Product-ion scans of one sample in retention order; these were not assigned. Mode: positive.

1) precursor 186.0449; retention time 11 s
strong (>30%): 84.961
medium (5-30%): 97.970 98.965 102.971 116.973
weak (<5%): 126.990

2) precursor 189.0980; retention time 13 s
strong (>30%): 68.983 84.960 86.994 105.004
medium (5-30%): 70.979 87.994 88.991 96.988 99.028 100.029 117.041 118.042 119.037 123.013 127.025 135.051 145.036 147.052

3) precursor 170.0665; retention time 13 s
strong (>30%): 68.983 84.960 86.993 105.005 128.021
medium (5-30%): 69.984 70.980 82.014 87.994 88.990 96.990 99.030 100.027 110.009 117.040 123.016 145.037 146.031

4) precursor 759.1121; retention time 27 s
strong (>30%): 121.066 622.031
medium (5-30%): 138.091 140.068 623.031 644.017
weak (<5%): 122.074 136.036 477.997 500.842 624.038

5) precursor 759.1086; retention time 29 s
strong (>30%): 622.029
medium (5-30%): 121.066 138.092 140.071 623.028 644.009
weak (<5%): 539.997 624.035 645.018

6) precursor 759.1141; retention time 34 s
strong (>30%): 121.065 622.029
medium (5-30%): 138.092 623.032
weak (<5%): 122.069 139.096 540.006 558.025 624.027 644.009

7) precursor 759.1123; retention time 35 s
strong (>30%): 121.066 622.028
medium (5-30%): 138.092 623.031
weak (<5%): 139.097 540.013 624.032 644.005

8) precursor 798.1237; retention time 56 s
strong (>30%): 160.077 177.103
medium (5-30%): 159.092 161.080 178.106 622.022
weak (<5%): 132.046

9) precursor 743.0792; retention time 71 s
strong (>30%): 644.010
medium (5-30%): 122.058 645.017
weak (<5%): 646.021

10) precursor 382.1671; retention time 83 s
strong (>30%): 184.029 202.040 220.050
medium (5-30%): 84.959 156.034 174.045 203.043 283.099
weak (<5%): 138.023 192.057 284.105 301.108 331.222

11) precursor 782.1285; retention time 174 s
strong (>30%): 144.082
medium (5-30%): 145.085 161.109 622.031
weak (<5%): 143.072 623.023

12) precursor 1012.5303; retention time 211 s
strong (>30%): 822.435 840.444 841.447
medium (5-30%): 314.135 397.172 511.212 529.227 624.299 626.310 709.352 710.352 727.364 741.381 812.450 823.431 824.449 842.437 1012.534

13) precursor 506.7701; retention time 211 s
strong (>30%): 173.093
medium (5-30%): 70.063 86.094 120.081 129.104 136.076 171.115 172.153 175.099 197.130 199.104 199.146 286.184 314.133 364.155 397.170 415.182 465.243

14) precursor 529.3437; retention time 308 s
strong (>30%): 529.344
medium (5-30%): 144.081 313.217 386.272 387.270 397.172 415.177 416.187 433.196 434.193 472.323 473.307 474.313 526.354 527.364
weak (<5%): 398.174 399.182 455.295

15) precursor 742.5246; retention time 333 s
strong (>30%): 345.244 363.254 383.221 385.236
medium (5-30%): 299.239 327.233 343.228 346.247 361.237 364.258 384.223 386.239 401.232
weak (<5%): 281.228 317.251 344.230 347.251 562.345

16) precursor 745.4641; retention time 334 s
strong (>30%): 383.221 385.236
medium (5-30%): 384.224 386.239 401.232 402.235
weak (<5%): 343.228 363.253 387.243

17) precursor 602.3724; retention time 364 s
strong (>30%): 408.243 408.744 417.248 426.254 426.755 445.226
medium (5-30%): 325.254 353.249 371.259 372.263 409.247 409.751 417.750 418.251 427.218 427.254 428.223 446.231

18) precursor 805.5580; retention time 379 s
strong (>30%): 413.267
medium (5-30%): 414.271 415.280
weak (<5%): 357.280 358.283 410.259 410.760 411.263 416.284 447.243

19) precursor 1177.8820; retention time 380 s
strong (>30%): 357.281
medium (5-30%): 339.270 355.264 358.284 373.275 374.280 375.289 783.572 785.588
weak (<5%): 337.251 340.278 356.266 359.286 376.295 766.563 767.585 784.575 786.597

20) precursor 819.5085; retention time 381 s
strong (>30%): 429.231 447.243 819.507
medium (5-30%): 430.233 448.247 449.250 465.249 466.258
weak (<5%): 413.272 431.212 435.242

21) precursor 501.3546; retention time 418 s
strong (>30%): 501.356
weak (<5%): 499.375

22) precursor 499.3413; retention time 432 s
strong (>30%): 499.340
medium (5-30%): 397.245 415.253 416.256 433.263 434.262 451.272
weak (<5%): 435.265 452.275 497.363

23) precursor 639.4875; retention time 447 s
strong (>30%): 339.221 357.232 375.240
medium (5-30%): 321.210 339.162 340.227 358.238 361.228 376.240 639.492
weak (<5%): 345.240 377.243 501.357

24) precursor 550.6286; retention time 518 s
strong (>30%): 550.629
medium (5-30%): 223.064 285.010 299.062 355.069
weak (<5%): 73.046 123.042 177.088 184.889 191.070 224.066 225.044 266.999 277.102 281.054 298.348 359.030 373.083

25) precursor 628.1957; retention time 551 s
strong (>30%): 223.065 281.055 285.011 299.063 355.072 356.072
medium (5-30%): 73.048 207.029 225.046 267.004 300.065 301.058 357.069 359.030 360.031 371.103 372.107 429.090

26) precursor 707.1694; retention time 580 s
strong (>30%): 707.167
medium (5-30%): 357.071
weak (<5%): 223.065 281.048 285.010 287.014 297.082 298.080 299.058 300.062 301.063 355.069 356.071 360.029 361.026 372.109 373.095 430.089

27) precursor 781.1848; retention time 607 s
strong (>30%): 781.188
medium (5-30%): 223.064 299.064 355.072 356.073 357.071 359.028 360.029 361.029
weak (<5%): 225.059 281.054 283.041 286.009 301.062 372.104 373.099 430.095 431.090

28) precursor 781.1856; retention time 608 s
strong (>30%): 781.187
medium (5-30%): 267.001 299.065 300.063 301.059 355.067 356.072 357.071 358.072 359.028 360.030 371.102 373.099
weak (<5%): 73.046 225.046 287.008 343.010 361.024

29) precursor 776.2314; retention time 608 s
strong (>30%): 299.063 355.071 356.071 359.030 371.101 429.092
medium (5-30%): 167.056 223.065 225.046 267.001 281.052 285.012 297.084 300.062 341.016 357.073 360.032 431.088

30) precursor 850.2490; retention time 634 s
strong (>30%): 299.063 355.071 356.072 371.102 429.089
medium (5-30%): 223.063 225.043 281.052 285.012 297.084 341.016 357.070 359.031 360.029 372.104 373.097 430.089 445.116

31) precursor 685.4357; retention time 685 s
strong (>30%): 685.436

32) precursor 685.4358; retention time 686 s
strong (>30%): 685.435

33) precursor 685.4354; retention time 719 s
strong (>30%): 685.435
medium (5-30%): 123.043 181.085 209.081 216.919 226.954 251.126 283.117 381.186

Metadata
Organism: Acinonyx jubatus
Mass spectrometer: maXis
Study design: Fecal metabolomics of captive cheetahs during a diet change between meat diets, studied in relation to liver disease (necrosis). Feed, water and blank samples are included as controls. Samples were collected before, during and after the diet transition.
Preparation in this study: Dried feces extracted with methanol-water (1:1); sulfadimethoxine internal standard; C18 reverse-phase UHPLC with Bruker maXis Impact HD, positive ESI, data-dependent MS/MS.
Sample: health: healthy; time: DAY 11; material: feces; method: C18 positive ESI maXis; treatment: diet change to new meat diet
Project: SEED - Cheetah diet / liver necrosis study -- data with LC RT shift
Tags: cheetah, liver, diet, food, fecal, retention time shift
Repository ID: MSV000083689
